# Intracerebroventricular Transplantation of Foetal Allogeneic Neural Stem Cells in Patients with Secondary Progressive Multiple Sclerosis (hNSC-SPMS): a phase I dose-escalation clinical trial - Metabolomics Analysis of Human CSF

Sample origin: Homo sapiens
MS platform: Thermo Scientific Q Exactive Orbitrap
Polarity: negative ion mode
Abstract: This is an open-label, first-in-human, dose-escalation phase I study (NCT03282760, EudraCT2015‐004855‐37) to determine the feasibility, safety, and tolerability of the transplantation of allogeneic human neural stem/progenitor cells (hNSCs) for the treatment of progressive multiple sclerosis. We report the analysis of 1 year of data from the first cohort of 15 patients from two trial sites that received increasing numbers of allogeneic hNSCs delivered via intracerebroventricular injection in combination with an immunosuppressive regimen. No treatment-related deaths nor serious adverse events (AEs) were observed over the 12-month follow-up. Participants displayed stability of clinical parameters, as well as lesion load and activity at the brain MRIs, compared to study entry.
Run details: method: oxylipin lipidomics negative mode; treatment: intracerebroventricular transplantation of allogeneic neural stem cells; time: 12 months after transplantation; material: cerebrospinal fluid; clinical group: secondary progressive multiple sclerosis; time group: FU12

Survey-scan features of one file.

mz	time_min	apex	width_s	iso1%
444.9912	4.17	3.1e5	2	31
232.9243	4.17	8.6e4	2	-
249.9781	4.17	7.3e4	20	-
350.9699	4.17	5.8e4	2	-
512.9785	4.17	4.7e4	2	-
284.9742	4.17	3.8e4	2	-
434.9621	4.17	3.8e4	1	-
513.0592	4.18	3.0e5	2	36
423.0095	4.18	1.9e5	2	36
304.9645	4.18	1.8e5	2	-
557.0855	4.18	7.5e4	2	48
495.0488	4.18	6.6e4	3	46
311.0628	4.18	5.4e4	5	-
289.9370	4.18	5.1e4	20	-
507.0280	4.18	4.3e4	2	-
305.9635	4.18	4.2e4	3	-
530.0499	4.18	4.2e4	2	-
274.9712	4.18	3.9e4	2	-
551.0866	4.18	2.8e4	2	-
271.2281	4.19	1.3e5	9	23
264.7006	4.19	1.3e5	1	-
627.0367	4.19	1.2e5	2	50
391.1775	4.19	6.6e4	3	-
303.9886	4.19	5.2e4	20	-
581.0465	4.19	3.5e4	2	-
309.1534	4.19	2.9e4	12	-
146.9376	4.19	2.7e4	9	-
479.2837	4.19	2.5e4	4	-
401.1227	4.19	3.4e5	3	16
377.1616	4.19	3.2e5	3	18
365.0731	4.19	2.6e5	3	23
265.5997	4.19	1.8e5	3	18
350.1253	4.19	1.7e5	3	16
264.6944	4.19	1.3e5	3	41
395.1056	4.19	1.1e5	3	25
621.2723	4.19	1.1e5	2	35
469.1101	4.19	6.4e4	3	-
375.1457	4.19	4.2e4	3	-
363.1458	4.19	3.6e4	3	-
510.0864	4.19	3.3e4	2	-
109.9663	4.19	2.9e4	2	-
263.1325	4.19	2.4e4	2	-
618.4083	4.20	1.1e5	2	25
413.0788	4.20	8.9e4	2	-
379.1285	4.20	7.8e4	2	38
349.1088	4.20	7.4e4	2	-
632.4236	4.20	5.9e4	2	-
576.3616	4.20	5.7e4	2	-
389.2548	4.20	2.8e4	1	-
405.0654	4.20	6.8e4	3	-
415.0739	4.20	3.9e4	3	-
411.0786	4.20	3.4e4	2	-
385.1075	4.20	2.9e4	2	-
393.0912	4.20	2.4e4	2	-
537.0979	4.20	2.4e4	2	-
447.1133	4.21	8.9e4	3	28
391.0939	4.21	5.4e4	3	-
445.1489	4.21	4.1e4	3	-
371.1623	4.21	3.4e4	3	-
585.2900	4.21	3.2e4	2	-
481.0662	4.21	2.9e4	2	-
435.0817	4.21	7.7e4	3	30
302.0220	4.21	4.5e4	3	-
385.3072	4.21	3.3e4	2	-
655.2324	4.21	3.1e4	2	-
241.2169	4.21	2.3e4	20	-
425.0534	4.22	2.3e5	3	33
479.1080	4.22	4.1e4	2	42
226.9867	4.22	6.9e4	2	-
233.0281	4.22	4.2e4	2	-
367.0141	4.22	3.6e4	2	-
349.0553	4.23	1.0e5	2	23
240.0637	4.23	8.8e4	14	-
283.0858	4.23	7.0e4	4	-
291.0162	4.23	6.6e4	2	-
158.8921	4.23	3.0e4	20	-
391.0738	4.24	2.2e4	3	-
383.2416	4.24	1.6e5	3	22
351.2310	4.24	3.0e4	3	-
343.1703	4.25	1.3e5	2	23
373.2130	4.25	2.8e4	2	-
451.2294	4.25	2.5e4	2	-
319.1226	4.25	2.3e4	6	-
559.3853	4.25	7.2e4	4	34
284.9744	4.25	6.2e4	4	-
243.1966	4.25	4.1e4	7	-
365.1405	4.26	7.6e4	7	-
299.1492	4.26	5.9e4	8	-
229.1804	4.26	4.2e4	5	-
376.0246	4.26	3.2e4	5	-
445.0849	4.27	3.4e5	3	37
499.0724	4.27	2.6e5	4	37
509.1006	4.27	1.8e5	2	38
463.0956	4.27	1.6e5	2	32
313.2385	4.27	7.5e4	4	-
553.1272	4.27	6.4e4	2	48
168.0188	4.27	2.4e4	4	-
375.0246	4.28	1.2e5	5	-
433.1405	4.28	5.6e4	3	25
377.0211	4.28	2.4e4	5	-
527.0207	4.29	3.3e5	2	44
409.0220	4.29	8.1e4	2	29
562.9972	4.29	4.5e4	2	40
377.0388	4.29	3.9e4	2	-
441.0330	4.29	2.6e4	2	-
365.2312	4.29	2.6e4	2	-
297.2436	4.29	2.8e5	3	20
311.2230	4.29	2.2e5	2	18
436.9705	4.29	9.2e4	2	34
573.0263	4.29	8.4e4	2	39
333.2048	4.29	4.1e4	2	-
595.0088	4.29	3.1e4	2	56
171.1381	4.29	3.0e4	6	-
391.2705	4.29	2.5e4	2	-
167.0192	4.30	2.2e5	4	-
485.0200	4.30	5.7e4	3	33
299.2230	4.30	5.2e4	3	-
222.6796	4.30	5.1e4	3	-
195.0143	4.30	3.5e4	2	-
282.9949	4.31	9.3e4	4	-
223.3749	4.31	6.1e4	3	-
139.0059	4.31	5.7e4	43	-
307.0472	4.31	5.4e4	2	-
365.0348	4.31	3.8e4	3	-
479.0174	4.31	2.4e4	3	-
313.6575	4.33	1.1e5	4	-
404.3375	4.33	3.8e4	2	-
292.9949	4.33	3.7e4	3	-
525.0415	4.33	3.6e4	3	-
479.1081	4.33	2.5e4	4	-
300.0255	4.34	2.9e5	7	-
301.0232	4.34	2.0e5	6	-
317.0716	4.34	1.8e5	2	-
627.1645	4.34	1.6e5	1	48
387.0970	4.34	9.8e4	2	-
269.0340	4.34	9.7e4	3	-
415.3180	4.34	7.8e4	3	27
312.4978	4.34	7.5e4	3	-
403.1105	4.34	7.1e4	2	35
425.0537	4.34	7.0e4	6	-
242.0377	4.34	6.9e4	2	-
381.0535	4.34	6.1e4	3	-
243.0355	4.34	5.3e4	3	-
558.0171	4.34	4.5e4	2	-
519.1031	4.34	4.4e4	1	-
458.0010	4.34	3.6e4	2	-
415.0035	4.34	3.5e4	3	-
358.0139	4.34	3.4e4	3	-
353.0485	4.34	3.0e4	3	-
680.0759	4.34	2.8e4	1	-
382.0534	4.34	2.6e4	2	-
416.0021	4.34	2.5e4	2	-
463.0591	4.34	1.3e5	3	38
459.0069	4.34	7.3e4	2	-
413.0028	4.34	4.2e4	3	-
437.0247	4.34	4.1e4	3	-
586.3155	4.34	4.1e4	2	-
363.0771	4.34	4.0e4	3	-
472.3391	4.34	2.7e4	3	-
417.1256	4.34	2.2e4	1	-
517.0460	4.35	8.0e4	2	29
279.1636	4.35	4.1e4	4	-
318.9802	4.35	3.7e4	2	-
527.0751	4.35	3.6e4	2	-
409.2727	4.35	1.2e5	3	23
785.5059	4.35	2.3e4	2	40
521.0828	4.36	1.9e5	3	39
585.0989	4.36	9.1e4	2	50
575.0702	4.36	5.9e4	2	54
367.0141	4.37	3.1e4	3	-
309.1744	4.37	3.2e5	3	22
407.2569	4.37	1.2e5	3	-
409.2539	4.37	4.3e4	1	-
377.1618	4.37	2.4e4	1	-
436.0824	4.38	6.6e4	1	-
437.0782	4.38	4.5e4	1	-
632.0361	4.39	1.6e5	4	-
339.2002	4.39	6.5e4	4	-
532.9872	4.39	5.7e4	4	-
100.9322	4.40	3.0e5	21	-
166.2629	4.40	3.0e5	2	-
427.0671	4.40	2.0e5	3	22
477.1290	4.40	1.8e5	3	27
165.8178	4.40	1.5e5	3	-
165.8147	4.40	1.5e5	3	-
487.0220	4.40	1.3e5	4	-
233.0280	4.40	1.3e5	3	-
455.0721	4.40	1.3e5	2	42
166.8098	4.40	1.1e5	3	-
226.9865	4.40	8.9e4	2	-
166.7750	4.40	8.9e4	3	-
101.9323	4.40	7.4e4	5	-
530.9866	4.40	7.0e4	3	-
209.3825	4.40	6.8e4	3	-
119.9607	4.40	6.0e4	2	-
248.9602	4.40	5.6e4	8	-
137.0262	4.40	3.0e5	2	-
357.0136	4.40	3.0e5	4	24
133.9848	4.40	2.8e5	3	-
168.0188	4.40	1.9e5	3	-
